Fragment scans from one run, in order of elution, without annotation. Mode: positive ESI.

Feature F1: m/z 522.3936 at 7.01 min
strong (>30%): 281.248 282.251 510.858 511.857 513.830 519.369 519.867
medium (5-30%): 135.119 219.210 509.402 511.361 513.332 514.336 520.368

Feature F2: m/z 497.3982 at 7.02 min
strong (>30%): 281.247 282.252 488.841 489.343 491.317
medium (5-30%): 109.101 199.095 210.114 219.212 269.248 373.217 489.848 490.348 491.818

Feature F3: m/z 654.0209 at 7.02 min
strong (>30%): 337.104
medium (5-30%): 133.086 338.108 339.110
weak (<5%): 124.078 155.105 177.114 311.257 329.165 335.982 353.210 365.133 644.938 651.426

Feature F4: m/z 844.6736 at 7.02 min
strong (>30%): 102.069 281.248 282.253 336.697 358.702 546.353 596.349 686.654
medium (5-30%): 117.091 209.133 221.147 235.068 309.039 371.076

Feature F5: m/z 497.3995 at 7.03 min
strong (>30%): 281.248 488.843 489.344 491.322
medium (5-30%): 109.100 121.099 133.086 237.220 269.246 283.254 485.824 486.321 489.842 491.820

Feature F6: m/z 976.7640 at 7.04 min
strong (>30%): 133.086 219.211 281.244 959.642
medium (5-30%): 115.076 131.091 215.200 282.266 293.078 367.015 409.138 411.160 727.399 809.572

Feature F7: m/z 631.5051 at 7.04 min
strong (>30%): 261.108 409.129 629.236
medium (5-30%): 131.064 155.100 199.117 337.101 338.101 411.122 507.204 513.362 539.233 622.940 629.496

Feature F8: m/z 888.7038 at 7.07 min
strong (>30%): 213.185 281.247 282.253 871.597 872.596
medium (5-30%): 99.046 123.119 133.085 185.154 219.207 264.238 265.166 457.363 735.333

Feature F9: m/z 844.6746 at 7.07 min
strong (>30%): 121.101 213.183 281.248 282.250 827.567
medium (5-30%): 93.072 111.081 123.116 133.085 135.115 220.214 397.238 413.323 828.577

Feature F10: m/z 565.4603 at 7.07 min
strong (>30%): 133.083 177.114 556.897 557.394
medium (5-30%): 102.067 124.080 221.140 243.118 285.274 427.305 557.899 559.371 559.881 562.486

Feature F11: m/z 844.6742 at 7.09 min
strong (>30%): 281.248 827.573 828.577
medium (5-30%): 109.101 133.085 133.107 135.121 177.113 210.111 282.249 436.794 489.249 829.590 830.577

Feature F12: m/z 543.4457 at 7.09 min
strong (>30%): 534.883 535.387 535.886 537.359
medium (5-30%): 102.066 124.078 133.086 177.112 232.120 261.147 333.214 337.102 537.868 541.345

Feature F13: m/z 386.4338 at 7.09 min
strong (>30%): 368.388
medium (5-30%): 139.145 145.027 282.129 294.100 304.103 333.207 333.340 340.344 350.374 364.149 366.376 369.389 371.279

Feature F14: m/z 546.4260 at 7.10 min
strong (>30%): 534.881 535.389 543.393 543.898
medium (5-30%): 133.085 177.109 221.141 333.186 337.104 436.772 535.890 537.360 537.867 544.401

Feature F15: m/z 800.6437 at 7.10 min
strong (>30%): 133.086 281.245 783.546
medium (5-30%): 95.084 213.182 263.232 282.250 309.190 485.309 551.319 702.557 740.535 784.561 785.555

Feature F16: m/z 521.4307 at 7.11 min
strong (>30%): 177.111 512.870 513.370 515.348
medium (5-30%): 133.085 285.277 375.199 406.240 414.755 471.314 504.842 513.875 514.372 518.321

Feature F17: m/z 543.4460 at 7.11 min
strong (>30%): 308.278 317.709 337.104 365.144 534.886 535.389 535.878 537.362 540.371 541.409 541.423
medium (5-30%): 177.111 199.090 217.100

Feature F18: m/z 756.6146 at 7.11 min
strong (>30%): 281.246 739.523 740.525
medium (5-30%): 121.102 135.117 177.110 185.150 214.186 221.140 263.243 282.252 337.108 364.221 413.322

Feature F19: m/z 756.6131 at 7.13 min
strong (>30%): 281.247 739.519
medium (5-30%): 95.085 157.087 177.117 213.181 221.146 265.127 265.164 282.256 332.996 337.100 413.322 443.276

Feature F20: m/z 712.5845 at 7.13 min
strong (>30%): 281.247 695.496
medium (5-30%): 95.089 111.079 111.120 117.090 133.087 146.097 173.156 177.109 219.202 282.252 309.165 696.502

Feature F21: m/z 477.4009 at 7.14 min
strong (>30%): 468.844 469.343 471.323
medium (5-30%): 133.085 177.114 221.140 285.274 362.218 370.736 373.211 460.330 469.852 471.823 472.322

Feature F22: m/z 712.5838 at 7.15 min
strong (>30%): 107.087 281.248 366.144
medium (5-30%): 102.067 221.141 270.840 300.163 365.129 367.142 370.253 413.320 615.426 695.486 696.505

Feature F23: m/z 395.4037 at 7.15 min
strong (>30%): 105.069 107.093 123.116 131.087 133.101 145.103 147.119 159.117 160.118 173.135 255.213 261.260 289.292 312.274

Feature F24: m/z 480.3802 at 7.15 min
strong (>30%): 468.846 469.347 471.321 471.823 477.358 477.859
medium (5-30%): 285.270 297.081 362.223 373.213 373.715 460.331 469.840 478.360

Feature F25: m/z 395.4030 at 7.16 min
strong (>30%): 105.069 133.101 145.102 147.118 159.115 195.122 247.248 255.209 377.337 378.295
medium (5-30%): 107.081 125.132 165.160 241.191

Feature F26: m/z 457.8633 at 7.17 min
strong (>30%): 446.831 447.333 449.307 449.812 455.344
medium (5-30%): 177.111 188.100 221.139 276.151 348.720 351.201 448.332 455.844 456.349

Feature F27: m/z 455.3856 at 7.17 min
strong (>30%): 446.832 447.332 449.308 449.811
medium (5-30%): 133.085 177.114 232.133 285.276 333.189 340.206 438.322 447.835 448.342 450.311

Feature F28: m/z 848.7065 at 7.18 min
strong (>30%): 133.087 177.113 265.158 285.281 831.604 832.602 833.607
medium (5-30%): 117.090 199.134 309.228 329.306 568.472 845.524 845.722

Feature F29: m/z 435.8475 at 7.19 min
strong (>30%): 329.185 427.295 427.795
medium (5-30%): 133.084 298.167 329.687 340.204 354.148 416.308 424.818 425.321 425.816 428.303 433.332

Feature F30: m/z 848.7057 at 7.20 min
strong (>30%): 97.101 107.971 117.092 133.087 138.129 195.122 265.164 285.281 327.166 329.309 353.225 592.462 831.599 832.609

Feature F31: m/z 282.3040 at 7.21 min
strong (>30%): 139.112 243.233 247.240 265.253
medium (5-30%): 97.101 111.085 114.092 121.101 135.115 137.132 149.131 151.152 153.127 198.185

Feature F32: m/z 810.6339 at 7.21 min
strong (>30%): 93.066 97.105 133.088 137.093 283.259 286.185 307.254 643.792 806.537 806.612 807.544 807.612 807.683 808.616

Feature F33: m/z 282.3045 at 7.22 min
strong (>30%): 95.087 111.117 135.119 243.230 247.241 265.253
medium (5-30%): 109.101 111.079 114.092 121.099 142.122 191.179 198.185 248.244

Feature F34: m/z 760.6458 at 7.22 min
strong (>30%): 133.086 177.114 743.552 744.553
medium (5-30%): 197.230 221.139 233.172 285.287 286.285 329.301 353.212 397.235 745.581 746.577

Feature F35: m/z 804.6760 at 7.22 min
strong (>30%): 119.084 177.110 221.142 293.181 311.185 329.205 387.822 465.320 506.453 547.403 787.574 788.578
medium (5-30%): 355.193 734.713

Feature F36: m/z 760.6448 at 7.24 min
strong (>30%): 743.551 744.563
medium (5-30%): 133.086 177.111 221.139 265.165 285.283 309.194 329.303 341.207 353.213 449.285 514.111 745.552

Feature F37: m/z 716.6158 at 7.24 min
strong (>30%): 133.085 699.526 700.527
medium (5-30%): 117.089 168.108 177.112 197.230 221.136 265.167 285.279 329.307 337.096 503.308 701.538

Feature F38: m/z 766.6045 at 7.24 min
strong (>30%): 105.035 120.104 121.102 133.085 174.898 218.065 256.168 291.725 299.161 359.226 449.301 487.816 735.711 763.617

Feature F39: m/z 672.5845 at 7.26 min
strong (>30%): 309.196 655.500 656.499
medium (5-30%): 117.089 133.088 149.056 177.112 221.138 285.278 310.202 329.307 330.311 459.286 657.500

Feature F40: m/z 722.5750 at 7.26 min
strong (>30%): 178.112 179.111 195.156 244.153 253.904 287.316 335.192 361.736 369.018 444.759 718.561 719.553 720.556 720.933

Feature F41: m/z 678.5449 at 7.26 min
strong (>30%): 337.105 365.135
medium (5-30%): 105.033 283.260 338.107 366.137 674.531 675.533
weak (<5%): 251.811 264.936 327.299 364.715 366.410 367.142

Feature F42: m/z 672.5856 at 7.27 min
strong (>30%): 133.085 655.500
medium (5-30%): 177.112 221.137 241.247 283.267 285.277 309.191 329.304 330.310 459.280 460.284 656.502 657.503

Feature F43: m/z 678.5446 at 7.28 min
strong (>30%): 337.106 365.136
medium (5-30%): 283.266 338.110 339.108 366.139
weak (<5%): 177.105 198.918 203.112 308.718 367.141 674.529 675.534 676.949

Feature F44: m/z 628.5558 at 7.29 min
strong (>30%): 611.472 612.474
medium (5-30%): 117.090 133.087 177.113 221.138 222.145 265.165 285.277 309.191 329.304 371.225 415.255 613.480

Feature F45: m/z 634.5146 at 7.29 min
strong (>30%): 133.085 146.090 177.111 205.087 283.261 293.166 308.271 337.100 348.774 359.109 439.337 614.467 630.952 631.498

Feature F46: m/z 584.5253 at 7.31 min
strong (>30%): 567.446 568.450
medium (5-30%): 133.087 177.113 221.138 265.163 285.279 329.305 371.226 569.454
weak (<5%): 197.225 309.191 372.230 523.417

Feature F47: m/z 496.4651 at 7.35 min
strong (>30%): 283.175 479.394 480.399
medium (5-30%): 133.086 177.112 221.136 285.278 329.304 481.402
weak (<5%): 197.227 241.249 265.162 284.181 435.370

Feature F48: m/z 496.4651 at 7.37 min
strong (>30%): 479.393 480.395
medium (5-30%): 87.048 133.086 177.113 197.225 219.144 265.165 283.175 283.267 284.178 285.279 329.304 481.399

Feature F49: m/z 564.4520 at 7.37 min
strong (>30%): 283.261 555.890 556.394
medium (5-30%): 98.105 117.094 133.091 196.082 202.079 284.269 337.101 365.140 503.388 510.007 562.487

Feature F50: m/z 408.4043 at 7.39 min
strong (>30%): 195.122 391.340 392.341
medium (5-30%): 133.086 134.090 151.095 177.111 196.131 285.278 393.352
weak (<5%): 141.167 143.170 303.292 393.221

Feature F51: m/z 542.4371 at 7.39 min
strong (>30%): 283.262 284.264
medium (5-30%): 102.067 133.085 221.132 261.114 265.153 436.782 498.479 515.392 533.877 534.375 535.403 536.858

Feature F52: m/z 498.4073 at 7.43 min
strong (>30%): 283.265 489.845
medium (5-30%): 133.085 284.265 371.291 490.349 490.847 492.249 492.330 492.830 496.329
weak (<5%): 372.199 479.251 493.820

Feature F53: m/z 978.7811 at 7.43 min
strong (>30%): 283.263 284.263
medium (5-30%): 123.116 133.088 182.072 195.122 302.182 365.140 399.106 425.282 635.460 737.648 885.328 961.672

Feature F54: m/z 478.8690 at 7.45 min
strong (>30%): 283.264 470.315
medium (5-30%): 192.178 225.223 284.267 337.105 438.850 443.352 467.836 468.340 470.814 471.826 476.350 477.357

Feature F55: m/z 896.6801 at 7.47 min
strong (>30%): 167.083 227.205 283.265 284.267 319.194 365.201 377.234 457.237 553.254 639.363 700.337 892.644 893.646 894.636

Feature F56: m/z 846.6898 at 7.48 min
strong (>30%): 283.263 284.264
medium (5-30%): 177.113 285.263 338.205 807.989 829.595
weak (<5%): 101.099 175.129 239.238 265.186 283.163 429.087 595.317

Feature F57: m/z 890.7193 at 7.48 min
strong (>30%): 283.264
medium (5-30%): 105.035 221.135 224.889 233.175 245.114 284.271 296.269 310.012 337.106 415.182 699.421 716.562 745.299

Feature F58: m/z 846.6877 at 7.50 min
strong (>30%): 283.263
medium (5-30%): 175.137 284.268 285.266 829.591 830.589
weak (<5%): 133.091 173.043 295.192 309.197 327.287 337.102 398.316 831.582

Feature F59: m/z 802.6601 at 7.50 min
strong (>30%): 283.263
medium (5-30%): 177.113 284.265 785.575 786.562
weak (<5%): 175.132 221.141 269.252 314.150 365.144 415.348 452.056 742.544 800.529

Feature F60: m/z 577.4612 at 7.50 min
strong (>30%): 261.112 309.280 337.106 365.137 501.381
medium (5-30%): 168.022 178.891 310.282 338.106 361.725 535.721 551.389 567.817 571.371

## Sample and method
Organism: Homo sapiens
Instrument: maXis
Preparation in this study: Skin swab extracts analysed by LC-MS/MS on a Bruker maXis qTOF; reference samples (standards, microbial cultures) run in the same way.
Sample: material: skin swab
Dataset: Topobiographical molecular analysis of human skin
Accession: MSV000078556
